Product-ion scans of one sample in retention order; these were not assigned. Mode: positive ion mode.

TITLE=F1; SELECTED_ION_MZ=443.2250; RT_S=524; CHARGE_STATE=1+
80.9741; 25
82.9031; 17
91.0590; 19
102.0600; 25
119.0040; 15
123.0130; 29
133.0620; 40
142.9951; 19
149.0650; 33
167.0430; 27
170.9450; 15
191.0240; 25
216.1971; 15
221.0320; 68
222.9690; 12
239.0701; 100
248.9470; 43
267.0080; 16
285.0470; 21
289.0180; 13
299.0230; 28
302.1690; 14
306.9670; 18
343.0610; 11
355.0100; 25
364.9130; 15
375.1260; 11
385.0221; 28

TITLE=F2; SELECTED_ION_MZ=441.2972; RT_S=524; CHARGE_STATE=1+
57.9330; 4
80.9351; 13
99.0920; 100
101.9960; 20
119.0430; 5
123.0710; 14
135.0350; 3
137.0671; 3
158.8440; 3
164.0711; 3
184.1320; 14
185.0170; 3
189.0640; 2
202.1210; 5
216.1000; 4
234.1860; 5
251.2131; 3
288.1790; 2
305.0500; 2
315.0690; 5
325.1070; 3
334.6880; 4
335.0140; 2
341.2040; 9
346.0081; 5
352.0630; 39
382.8200; 3
423.1340; 4

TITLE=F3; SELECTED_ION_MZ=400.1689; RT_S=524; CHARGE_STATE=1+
80.9071; 22
83.0600; 8
88.0271; 13
102.0850; 12
111.1260; 9
123.0610; 20
124.0361; 7
133.9920; 8
143.1100; 12
144.1461; 8
161.9150; 10
164.0370; 15
200.1281; 10
202.1261; 11
203.0930; 14
213.0830; 10
214.0710; 8
215.0230; 47
216.1280; 8
221.0921; 87
225.9131; 20
240.9920; 30
258.9490; 100
269.0990; 25
277.0060; 28
293.0930; 8
352.2191; 68
381.8771; 9

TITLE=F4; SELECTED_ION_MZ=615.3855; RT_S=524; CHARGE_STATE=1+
80.9500; 8
102.0870; 21
123.1341; 36
157.9100; 14
184.0261; 7
200.1331; 19
202.0711; 16
216.0750; 100
217.9900; 13
222.9240; 7
232.0960; 10
241.8530; 10
246.1660; 29
298.1220; 12
314.1020; 18
350.1120; 10
371.2180; 44
400.9590; 12
401.2791; 29
415.0470; 9
416.3700; 7
433.2721; 7
475.0410; 7
483.2271; 12
489.1581; 7
515.2790; 31
525.5281; 9
557.2661; 13

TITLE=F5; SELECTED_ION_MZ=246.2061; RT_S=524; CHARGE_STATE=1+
54.9790; 10
61.9600; 11
69.0210; 31
73.0380; 10
83.1200; 7
84.1080; 33
85.0441; 10
97.0460; 7
99.0700; 30
101.0160; 24
102.0630; 55
106.0950; 13
112.0900; 8
113.8861; 6
115.0510; 60
123.0800; 9
144.9530; 10
146.0860; 26
149.9451; 6
161.9621; 27
164.1111; 100
189.0910; 18
202.0640; 7
204.0420; 54
206.1150; 6
207.9750; 6
218.0520; 9
222.0311; 10

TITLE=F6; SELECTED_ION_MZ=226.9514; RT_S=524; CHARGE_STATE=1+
54.9660; 60
72.9961; 11
83.0480; 29
84.9840; 6
90.9650; 100
209.1830; 2

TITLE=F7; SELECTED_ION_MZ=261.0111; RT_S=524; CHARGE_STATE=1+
57.0180; 8
62.8940; 6
64.9361; 5
82.9530; 36
88.0180; 4
104.9740; 4
107.0331; 4
113.0741; 4
113.9921; 4
120.0830; 9
123.1201; 5
133.0830; 4
134.9500; 100
140.8841; 4
143.0060; 5
144.9330; 9
158.9161; 5
160.0580; 6
161.1480; 5
176.9950; 12
196.9050; 6
201.0310; 8
203.0040; 21
217.0351; 4
219.0020; 11
220.9630; 5
233.0941; 4
243.0870; 20

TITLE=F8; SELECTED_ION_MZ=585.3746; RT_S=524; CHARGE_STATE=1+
84.0730; 13
102.0720; 87
123.1210; 80
140.0570; 6
166.1221; 7
184.2141; 82
202.0551; 91
216.1030; 94
246.1410; 9
284.1660; 100
285.1190; 6
298.1230; 7
302.1480; 14
323.9810; 5
324.2880; 9
328.1750; 10
331.2920; 8
371.1631; 64
385.2950; 58
402.2280; 23
416.1810; 6
449.5280; 10
467.2701; 33
469.3030; 10
485.1681; 22
485.5081; 14
527.1481; 7
538.2450; 7

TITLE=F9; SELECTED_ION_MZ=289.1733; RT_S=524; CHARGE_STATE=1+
57.0310; 15
57.9440; 15
80.9601; 60
84.0641; 27
84.9970; 10
88.0831; 7
90.9871; 13
95.1100; 9
99.0560; 11
102.0080; 47
105.0490; 15
123.1510; 67
124.1020; 8
143.0811; 24
145.0201; 32
148.0891; 97
149.0420; 100
161.9420; 11
163.9910; 17
166.0231; 64
167.0320; 74
167.9980; 84
169.0360; 16
193.1080; 14
202.1000; 67
222.0080; 11
245.1210; 9
272.1721; 12

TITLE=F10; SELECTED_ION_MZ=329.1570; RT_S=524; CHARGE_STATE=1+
80.9620; 49
82.9881; 16
90.9540; 8
98.9930; 100
102.0880; 8
105.0400; 14
123.1310; 20
134.9840; 97
136.9610; 13
142.9301; 9
144.9440; 11
149.0250; 8
162.8220; 17
174.9531; 8
183.0800; 14
188.9390; 9
197.1030; 14
202.0720; 11
203.0641; 97
208.9670; 9
213.0040; 8
216.0521; 12
222.0631; 10
239.9420; 13
242.8480; 8
255.1200; 23
268.9771; 11
270.9280; 48

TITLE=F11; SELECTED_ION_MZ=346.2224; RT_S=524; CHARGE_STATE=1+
56.9600; 10
81.0091; 60
82.9130; 14
90.9500; 23
102.0490; 100
103.0991; 39
123.1200; 43
134.9780; 12
142.9930; 25
145.0080; 13
158.9751; 13
189.0181; 17
202.1351; 18
203.0720; 19
206.1780; 11
207.1700; 11
209.0090; 10
210.8911; 13
224.1080; 73
231.0390; 29
244.9540; 10
246.1550; 34
247.1200; 73
268.9650; 12
278.9700; 17
287.1090; 23
289.0100; 43
291.1290; 17

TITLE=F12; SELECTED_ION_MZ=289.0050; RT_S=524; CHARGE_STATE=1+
80.9620; 5
87.9460; 2
90.9741; 27
99.0500; 2
104.9921; 3
148.0961; 100
166.0291; 61
168.9570; 4
220.9281; 4

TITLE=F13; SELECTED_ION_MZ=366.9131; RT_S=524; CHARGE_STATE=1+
58.9910; 15
80.9420; 77
83.0221; 20
84.8920; 17
90.9860; 38
104.9641; 49
123.0770; 12
134.9881; 36
158.8551; 9
163.0430; 15
172.9440; 15
190.9350; 45
203.1520; 35
209.2261; 9
226.0601; 55
231.0130; 23
240.9910; 23
244.0421; 100
246.7610; 10
248.9451; 67
251.0110; 18
271.0340; 35
288.8371; 15
299.0270; 22
306.9300; 32
308.8940; 20
309.3000; 9
349.2640; 11

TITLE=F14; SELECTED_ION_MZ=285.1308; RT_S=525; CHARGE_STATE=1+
56.9701; 3
67.0070; 3
69.0381; 2
80.9341; 100
82.9190; 4
84.0520; 9
86.0681; 2
88.0370; 3
90.9150; 34
95.0920; 3
99.0240; 7
121.0891; 3
123.0891; 6
142.0091; 4
143.0460; 4
143.9690; 5
149.0110; 11
158.9241; 6
159.9680; 3
172.9510; 3
197.0121; 3
202.0270; 3
217.0860; 3
224.8790; 4
227.0791; 4
244.8610; 3
266.9060; 3
268.9440; 4

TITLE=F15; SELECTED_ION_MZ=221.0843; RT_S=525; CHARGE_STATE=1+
54.9500; 4
56.9440; 5
68.9961; 3
73.0180; 19
74.9650; 8
80.9710; 10
82.9970; 4
91.0920; 22
93.1020; 15
94.9980; 5
96.9630; 5
99.0490; 3
100.0230; 7
105.0161; 5
109.1401; 5
121.0450; 4
123.0890; 5
134.8460; 3
147.0890; 3
148.9910; 100
163.1170; 5
165.1400; 4
167.0220; 4
177.0360; 12
181.0380; 6
187.1051; 4
205.0011; 28
209.0211; 5

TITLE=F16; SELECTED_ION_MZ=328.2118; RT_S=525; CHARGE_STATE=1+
57.0250; 13
58.0031; 15
81.0260; 47
84.0980; 33
85.0430; 15
95.0531; 13
98.9850; 19
102.1210; 49
123.1060; 100
134.0320; 12
143.0600; 82
144.9780; 33
159.0050; 21
164.0950; 9
171.0640; 10
184.0580; 14
187.0961; 30
188.0130; 14
190.0000; 9
202.1281; 91
216.1521; 38
221.1181; 39
225.0161; 19
227.0990; 13
228.2060; 39
239.0170; 60
243.0780; 12
244.9870; 13

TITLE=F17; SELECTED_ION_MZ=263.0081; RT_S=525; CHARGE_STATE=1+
56.9580; 5
64.9490; 10
80.9260; 83
82.9840; 77
90.9700; 5
102.0620; 5
105.0710; 6
107.0711; 6
108.9341; 5
120.0291; 5
121.1040; 7
122.0720; 11
123.1460; 12
133.0031; 6
134.9780; 54
144.9560; 15
146.8540; 11
161.0100; 8
162.9630; 13
164.0030; 19
164.9640; 22
189.0150; 9
203.0520; 32
205.0230; 12
207.1701; 7
217.1021; 9
221.0630; 100
245.0000; 13

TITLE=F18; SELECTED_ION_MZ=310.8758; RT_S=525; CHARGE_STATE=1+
57.0030; 4
64.9021; 11
73.0100; 20
80.9370; 25
82.9961; 12
90.9540; 26
107.0390; 8
123.0480; 10
134.9730; 43
140.9450; 4
148.9091; 4
164.9270; 7
174.9580; 31
184.9001; 26
190.9750; 4
202.1620; 4
203.1011; 4
220.9241; 54
221.2250; 35
225.0670; 48
226.9640; 10
230.9410; 32
237.0730; 5
239.0710; 100
242.8380; 38
252.9590; 12
254.8960; 5
270.7860; 8

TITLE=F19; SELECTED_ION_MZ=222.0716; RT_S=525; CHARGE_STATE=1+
54.9311; 2
73.0070; 17
73.9561; 8
80.9050; 3
91.0691; 19
91.9501; 8
95.0370; 2
96.0550; 3
100.0981; 3
166.0580; 7
174.0810; 2
177.9981; 2
202.0630; 2
204.0051; 100

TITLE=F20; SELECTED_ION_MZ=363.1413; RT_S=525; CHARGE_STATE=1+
56.9341; 4
80.9800; 9
90.9481; 100
96.9810; 2
98.9750; 3
102.0970; 3
121.1130; 6
123.1510; 3
135.0000; 4
143.0690; 2
148.9310; 13
158.9050; 60
189.0440; 2
202.0310; 2
226.9420; 12
240.1650; 2
242.9450; 5
244.9751; 5
251.1200; 2
269.1211; 5
294.9701; 2
302.9640; 6
304.9070; 11
309.2630; 3
327.0490; 5
363.1460; 37

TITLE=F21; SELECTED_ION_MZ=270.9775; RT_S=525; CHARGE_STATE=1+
56.9860; 5
58.0130; 5
81.0000; 25
82.9330; 12
88.0470; 7
90.9950; 7
102.1100; 5
104.9171; 52
116.9261; 7
123.1070; 11
130.0800; 5
132.9901; 4
134.9431; 100
139.0980; 4
142.0510; 9
143.0110; 4
144.9450; 12
158.0120; 4
171.0670; 5
197.0710; 7
202.1480; 6
202.9640; 11
211.0060; 4
213.0590; 8
220.9120; 10
229.0290; 6
242.8360; 8
253.1420; 7

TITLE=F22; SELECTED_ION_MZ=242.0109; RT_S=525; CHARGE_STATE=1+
56.9690; 9
57.9860; 6
80.9741; 10
86.0771; 84
88.0690; 6
95.0760; 5
100.0310; 6
100.9700; 26
102.1220; 5
105.1040; 5
114.0850; 34
123.0490; 5
126.0340; 68
129.9800; 7
141.9700; 5
157.9610; 100
158.9881; 8
160.0150; 57
164.0461; 9
168.0800; 33
175.9910; 46
181.9590; 6
185.8261; 8
200.0960; 5
213.9980; 21
216.0210; 80
224.2310; 7
233.9400; 14

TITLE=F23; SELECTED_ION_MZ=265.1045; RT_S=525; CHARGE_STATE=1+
57.0500; 9
59.0271; 5
80.9311; 100
82.9880; 15
84.1111; 9
84.9860; 6
90.9260; 5
95.1040; 4
98.9881; 18
102.0670; 21
116.9861; 4
128.9261; 6
130.0321; 4
134.9400; 9
142.9690; 6
145.0011; 24
147.0570; 6
148.9830; 11
158.9691; 13
162.9331; 6
164.9970; 6
177.0201; 6
196.9390; 7
202.1290; 10
205.0180; 9
222.0330; 8
223.0220; 20
247.1290; 6

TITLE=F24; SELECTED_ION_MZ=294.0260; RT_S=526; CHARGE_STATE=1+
56.9750; 15
57.9341; 12
81.0080; 37
82.9610; 9
84.0960; 9
86.0881; 9
99.0790; 8
101.0930; 19
102.0890; 47
120.0191; 26
123.1021; 39
142.9830; 14
144.9810; 16
156.9731; 16
161.1050; 10
162.9771; 16
164.0800; 100
171.0791; 21
176.0190; 48
193.2081; 14
201.8850; 17
202.2030; 30
203.1800; 27
218.0061; 13
225.9060; 32
234.2280; 8
251.9690; 11
276.2250; 9

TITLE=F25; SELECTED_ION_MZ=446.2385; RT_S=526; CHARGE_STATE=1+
73.0750; 16
81.0080; 8
91.1040; 13
91.9800; 5
99.0561; 100
102.0630; 13
142.9521; 4
148.9850; 9
150.1190; 5
163.9800; 4
167.0110; 7
191.0540; 3
202.0930; 11
203.1570; 5
204.0581; 8
205.0291; 4
224.9950; 5
226.1180; 6
246.1440; 10
313.1900; 6
326.0771; 5
330.0410; 4
341.9261; 11
346.0410; 3
346.4130; 3
359.0470; 23
360.1260; 47
430.1780; 4

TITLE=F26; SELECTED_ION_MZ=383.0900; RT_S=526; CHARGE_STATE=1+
80.9321; 26
82.9120; 12
123.0590; 7
126.0940; 17
135.0020; 11
138.9070; 4
148.9601; 4
160.0151; 4
163.9230; 4
189.0061; 10
202.9120; 100
208.9870; 7
216.0570; 29
241.9801; 76
244.8840; 5
246.9951; 6
249.1181; 5
256.8750; 6
259.9560; 14
263.0211; 4
264.9480; 7
266.8210; 6
289.0211; 5
295.0331; 5
315.0580; 7
323.2731; 5
324.9340; 13
342.7110; 4

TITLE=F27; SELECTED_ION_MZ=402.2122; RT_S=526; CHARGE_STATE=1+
80.9940; 20
82.9771; 9
91.0160; 13
99.0660; 100
100.1010; 34
123.0841; 20
167.0220; 10
171.0420; 16
184.9700; 19
197.0610; 19
201.9880; 9
209.0270; 9
211.0970; 9
216.9811; 12
220.9711; 16
222.2310; 12
225.0570; 38
226.0310; 39
226.9581; 11
238.9720; 15
240.0040; 24
255.1280; 14
296.0261; 37
298.8590; 10
314.1140; 13
343.0990; 12
344.9920; 11
385.1660; 9

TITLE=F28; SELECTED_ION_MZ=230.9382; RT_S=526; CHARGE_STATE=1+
56.9910; 14
64.9380; 100
68.9220; 10
80.9690; 54
82.9640; 22
84.9390; 15
86.0830; 13
91.0940; 12
95.0591; 11
100.0130; 8
101.0800; 17
105.0510; 75
119.0711; 12
121.0541; 15
123.0051; 8
132.9690; 19
137.0600; 10
144.9730; 22
148.8970; 9
157.0780; 26
161.1550; 17
163.0851; 18
170.9240; 15
175.0530; 15
184.9281; 13
189.2360; 15
203.0800; 11
212.9810; 20

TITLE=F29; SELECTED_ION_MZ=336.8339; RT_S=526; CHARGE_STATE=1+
81.0291; 100
82.9960; 54
90.9441; 20
102.0700; 5
123.0141; 9
135.0630; 7
140.9240; 8
142.9140; 20
144.9321; 5
149.0980; 4
158.9950; 7
162.9160; 5
171.1510; 5
184.9070; 7
200.9630; 14
201.9660; 8
211.0191; 6
216.8230; 12
219.0080; 11
221.0800; 18
230.8530; 19
242.8870; 6
248.9400; 5
268.7820; 14
276.8930; 6
278.9441; 21
291.0220; 4
319.1211; 6

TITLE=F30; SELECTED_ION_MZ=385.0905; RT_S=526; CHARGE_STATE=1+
73.0060; 14
80.9530; 29
90.9990; 14
99.0400; 31
102.0471; 95
123.1010; 48
149.0400; 18
159.9530; 15
167.0711; 17
184.2180; 44
190.9680; 28
202.0710; 35
203.0180; 15
221.0580; 31
225.0170; 100
227.1201; 14
234.1430; 25
239.0750; 47
243.9510; 22
248.9171; 44
253.1100; 15
254.1171; 14
284.1740; 15
284.7310; 16
285.2170; 18
299.0150; 26
326.9200; 16
334.8610; 56

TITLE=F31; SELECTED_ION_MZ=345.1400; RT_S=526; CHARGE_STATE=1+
56.9300; 3
62.0390; 6
80.9490; 10
83.0330; 2
84.0700; 4
85.0680; 3
99.1220; 4
101.0721; 3
102.0861; 100
123.1200; 27
128.0551; 6
134.9940; 2
145.0510; 13
161.9901; 2
184.1750; 6
188.0701; 4
189.1210; 8
202.0831; 3
206.1411; 18
209.9700; 9
222.1111; 10
223.0311; 9
246.1261; 88
288.1000; 9

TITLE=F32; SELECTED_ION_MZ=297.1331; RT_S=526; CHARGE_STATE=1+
54.9221; 34
56.9971; 27
69.0341; 22
73.0460; 23
78.9970; 51
80.9741; 76
82.9191; 28
85.0611; 14
90.9410; 80
93.0060; 13
97.1180; 21
99.0540; 13
111.0430; 16
121.0751; 23
122.9860; 14
133.0981; 62
134.9950; 16
160.9350; 38
170.9151; 26
209.1171; 17
225.0170; 58
226.1490; 22
227.0460; 100
228.9451; 26
236.9850; 13
239.0380; 19
278.9110; 19
283.0721; 20

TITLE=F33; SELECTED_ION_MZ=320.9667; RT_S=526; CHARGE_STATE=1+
80.9361; 100
82.9620; 36
84.0201; 5
98.9931; 22
122.9911; 20
135.0370; 50
140.9340; 15
143.0131; 18
144.9541; 20
146.9210; 7
149.0141; 6
158.9450; 7
164.9980; 9
180.1050; 7
184.8530; 44
202.0721; 14
203.0461; 92
209.1641; 7
213.9880; 5
220.9471; 5
234.9940; 6
242.9660; 6
252.8721; 10
261.2370; 5
262.9720; 10
271.1331; 5
274.9601; 5
303.2610; 8

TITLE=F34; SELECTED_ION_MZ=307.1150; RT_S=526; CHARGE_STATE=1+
64.8900; 9
80.9781; 33
82.9620; 15
90.9950; 82
99.0320; 13
120.9670; 54
123.0800; 14
132.9251; 7
134.9500; 9
144.9490; 13
148.9960; 10
162.9930; 9
163.9760; 16
164.9751; 22
166.0481; 22
169.0190; 21
170.9451; 78
177.0250; 8
186.9380; 17
189.0470; 15
190.9960; 56
212.9601; 23
228.8630; 12
229.1800; 8
239.0500; 13
247.1130; 16
249.0701; 100
289.0250; 29

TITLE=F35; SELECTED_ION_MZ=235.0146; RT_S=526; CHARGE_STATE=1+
56.9411; 92
68.9581; 5
81.0350; 12
83.0310; 4
90.9770; 5
95.1070; 7
98.8940; 7
101.1210; 6
102.0540; 14
105.1040; 4
107.0750; 6
109.0481; 6
112.1380; 4
119.0880; 6
123.0030; 19
133.0010; 5
134.9960; 4
137.0320; 4
161.0120; 5
164.9991; 8
175.1190; 10
176.7901; 4
177.1870; 5
179.0860; 100
189.0410; 4
193.0710; 5
217.0900; 12
217.9960; 5

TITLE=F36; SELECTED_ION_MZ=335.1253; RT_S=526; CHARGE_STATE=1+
80.9721; 100
82.9810; 36
85.0161; 5
91.0590; 21
97.0400; 5
102.0640; 12
121.0770; 6
123.0110; 10
133.0300; 4
134.9830; 5
140.8920; 8
148.9241; 14
161.1860; 5
198.9200; 15
202.0910; 13
203.0370; 10
214.9771; 7
216.7550; 5
217.0970; 8
218.9390; 9
266.8750; 5
274.9750; 8
276.9250; 10
277.2711; 4
285.2510; 6
289.0500; 4
306.9690; 4
317.0441; 6

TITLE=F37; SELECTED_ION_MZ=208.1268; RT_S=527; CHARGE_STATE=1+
54.9530; 3
56.9760; 3
67.0071; 34
70.0230; 5
79.0240; 3
80.9890; 7
85.0430; 2
88.0210; 3
96.0570; 3
107.0390; 3
110.1380; 3
123.9411; 3
138.0640; 3
146.1410; 9
148.0641; 100
150.0250; 2
162.0140; 4
164.0130; 2
164.9970; 7
166.0320; 59
167.0390; 8
180.1920; 3

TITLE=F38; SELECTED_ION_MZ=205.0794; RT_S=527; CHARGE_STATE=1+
54.9381; 9
56.9300; 2
86.0200; 4
100.0711; 19
145.9780; 2
147.0690; 5
148.0120; 5
149.9510; 5
162.9841; 3
164.0050; 36
164.9621; 100
165.9810; 2
167.9541; 5
174.1120; 2
188.0951; 2
189.0690; 2

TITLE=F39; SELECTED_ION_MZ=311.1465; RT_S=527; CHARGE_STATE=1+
56.9780; 9
64.8841; 7
73.0061; 25
81.0071; 13
82.9461; 7
91.0021; 25
106.9850; 5
111.0300; 5
123.0900; 11
134.9940; 34
162.9440; 5
164.9191; 4
175.0250; 22
180.9080; 4
185.0240; 7
190.9740; 6
221.0930; 89
225.0591; 47
227.0690; 7
230.8890; 20
236.9080; 4
238.9040; 100
242.9930; 16
251.0051; 8
253.0161; 11
270.8560; 5
282.9790; 4
293.0790; 4

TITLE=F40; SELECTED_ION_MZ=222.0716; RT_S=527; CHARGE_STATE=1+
56.9870; 6
58.0090; 9
72.9921; 89
74.9721; 4
77.0250; 6
81.0150; 9
90.9451; 100
95.0770; 39
96.1160; 4
102.1220; 6
105.0200; 10
119.0601; 3
121.1111; 4
123.0990; 8
133.0520; 4
137.0410; 6
142.9650; 12
151.1130; 4
161.0101; 9
163.0251; 4
164.0010; 7
165.0121; 7
174.9940; 7
177.0630; 4
179.0710; 5
193.0750; 3
203.1051; 7
207.0090; 4

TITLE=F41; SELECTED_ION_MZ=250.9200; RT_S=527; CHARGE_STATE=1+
56.9720; 18
59.0111; 100
81.0210; 23
83.0510; 6
95.0370; 17
97.0070; 5
99.0591; 35
101.9971; 6
104.9880; 9
109.1080; 6
120.1120; 14
123.0790; 12
133.0571; 5
135.0550; 35
144.9740; 16
147.0161; 6
149.0340; 31
150.9711; 6
152.9881; 11
159.0240; 9
162.9380; 10
165.0300; 6
191.0330; 23
193.0551; 10
202.2581; 9
205.0500; 5
223.1850; 5
233.1290; 22

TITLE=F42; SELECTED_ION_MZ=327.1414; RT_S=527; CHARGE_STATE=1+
80.9180; 50
82.9730; 17
90.9670; 7
95.0711; 11
98.9570; 100
121.1020; 9
123.0300; 19
142.8880; 12
152.9611; 8
163.0330; 6
164.0630; 9
174.9320; 20
189.0401; 14
191.0551; 57
199.0621; 6
208.7570; 6
209.1120; 10
229.0040; 7
231.0120; 9
232.9751; 21
250.9341; 11
267.0570; 12
268.7500; 8
269.1100; 14
280.9690; 7
285.0130; 8
286.8850; 7
309.0600; 7

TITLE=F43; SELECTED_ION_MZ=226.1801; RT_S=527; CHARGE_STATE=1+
54.9221; 34
72.9950; 5
85.0370; 3
90.9110; 100
95.0750; 2
121.1460; 2
158.8880; 2

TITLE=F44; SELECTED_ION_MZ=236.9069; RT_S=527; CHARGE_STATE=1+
57.0131; 32
58.9491; 27
80.9510; 17
82.9880; 17
90.9911; 68
93.0880; 18
94.9321; 35
96.0230; 25
107.0780; 19
109.0551; 19
111.1201; 18
121.1500; 18
123.0301; 20
132.9940; 19
135.0450; 26
137.1090; 26
141.0121; 31
141.8970; 23
159.0120; 18
163.0301; 23
165.0320; 21
177.1600; 25
178.9311; 15
191.0830; 45
195.1120; 16
209.1160; 20
219.0520; 44
219.9451; 100

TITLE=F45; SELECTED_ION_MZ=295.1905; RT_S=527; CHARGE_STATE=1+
56.9961; 8
57.9730; 2
64.9120; 3
67.0210; 2
69.0800; 2
72.9781; 20
81.0800; 15
83.0270; 3
84.0780; 6
85.0620; 5
91.0141; 100
95.0950; 3
100.9630; 2
102.0800; 13
123.0640; 18
131.0590; 3
133.0511; 2
143.1380; 12
144.9520; 5
158.9530; 27
202.0890; 15
216.0780; 10
221.0840; 3
225.0110; 90
227.0040; 19
277.1301; 2

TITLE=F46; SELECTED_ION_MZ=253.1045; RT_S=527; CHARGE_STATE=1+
54.9360; 21
56.9340; 52
68.9120; 25
80.9660; 70
83.0450; 39
85.0101; 38
95.0470; 37
97.0640; 23
98.9501; 60
107.0590; 25
109.0110; 27
123.1360; 50
132.9970; 23
134.9921; 100
140.9660; 70
147.0550; 21
151.0260; 26
159.0020; 23
179.0551; 26
182.0390; 30
184.8850; 52
193.0170; 28
197.2121; 77
212.8300; 19
217.0711; 22
221.0850; 24
225.0840; 23
234.9350; 18

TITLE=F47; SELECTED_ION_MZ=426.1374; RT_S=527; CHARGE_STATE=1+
80.9740; 35
82.9671; 12
83.9751; 19
90.9791; 16
101.0900; 61
123.0810; 69
124.1490; 18
134.0441; 19
162.0441; 14
163.9700; 14
184.1111; 47
202.0330; 62
221.9470; 14
228.9900; 100
246.8930; 12
250.0720; 26
270.8780; 44
271.2010; 62
284.0490; 13
285.1720; 65
286.0391; 17
288.9630; 18
300.0090; 11
326.3060; 38
349.1180; 19
357.9341; 13
368.1040; 30
385.1690; 70

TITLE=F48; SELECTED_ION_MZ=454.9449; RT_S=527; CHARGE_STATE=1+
80.9680; 91
82.9341; 15
86.0570; 11
90.9670; 15
135.0090; 100
190.9620; 10
200.8680; 18
202.9160; 14
206.9090; 12
217.0141; 33
220.7841; 19
230.8740; 10
242.9580; 13
250.9890; 12
260.8930; 21
268.9690; 14
270.7720; 20
271.1021; 18
289.0170; 10
300.8470; 13
318.9610; 12
329.0150; 28
337.0680; 18
338.9861; 26
340.8401; 16
346.9900; 10
386.7931; 14
397.1040; 17

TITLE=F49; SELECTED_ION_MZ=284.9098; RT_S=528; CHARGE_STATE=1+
66.9550; 2
80.9341; 100
82.9360; 4
84.0770; 7
87.9610; 3
91.0360; 29
96.9120; 2
99.0650; 4
105.0151; 2
123.0070; 5
142.9780; 3
145.0270; 3
148.9890; 8
158.8550; 6
178.9410; 2
189.0210; 2
197.0800; 2
202.0590; 7
216.8950; 4
217.2431; 3
225.0510; 4
242.9590; 3
268.9630; 4

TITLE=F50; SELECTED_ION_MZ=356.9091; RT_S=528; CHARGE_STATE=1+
73.0730; 14
80.9341; 80
82.9261; 22
84.0011; 13
90.9731; 100
99.0891; 11
102.0700; 15
104.9810; 17
115.0040; 11
123.0731; 56
143.0260; 86
144.9520; 10
159.0430; 49
162.9010; 13
184.0880; 23
202.0150; 54
209.0850; 10
216.0750; 90
220.9411; 79
231.0500; 15
240.8981; 21
250.1680; 44
280.8020; 14
286.9550; 16
289.0020; 37
297.0700; 17
298.8390; 41
302.9580; 19

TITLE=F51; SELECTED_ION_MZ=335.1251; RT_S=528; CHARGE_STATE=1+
81.0480; 69
83.0290; 19
85.0550; 22
90.9650; 13
97.0050; 25
113.0470; 15
115.0240; 18
120.9841; 13
122.1291; 23
123.1110; 49
135.0051; 13
143.0830; 21
144.9751; 31
160.0290; 16
161.8060; 22
162.1271; 21
164.0000; 18
169.0101; 16
182.0570; 17
199.9301; 52
202.1291; 34
203.1970; 14
204.0350; 19
210.0551; 100
213.0611; 13
294.0370; 12
317.9620; 18
319.3531; 18

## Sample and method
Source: Homo sapiens
MS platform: Orbitrap Eclipse
Run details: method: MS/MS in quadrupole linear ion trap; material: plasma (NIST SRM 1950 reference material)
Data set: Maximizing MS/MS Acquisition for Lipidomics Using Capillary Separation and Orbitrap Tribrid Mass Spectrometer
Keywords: lipidomics, nanoLC, tribrid instrument
Accession: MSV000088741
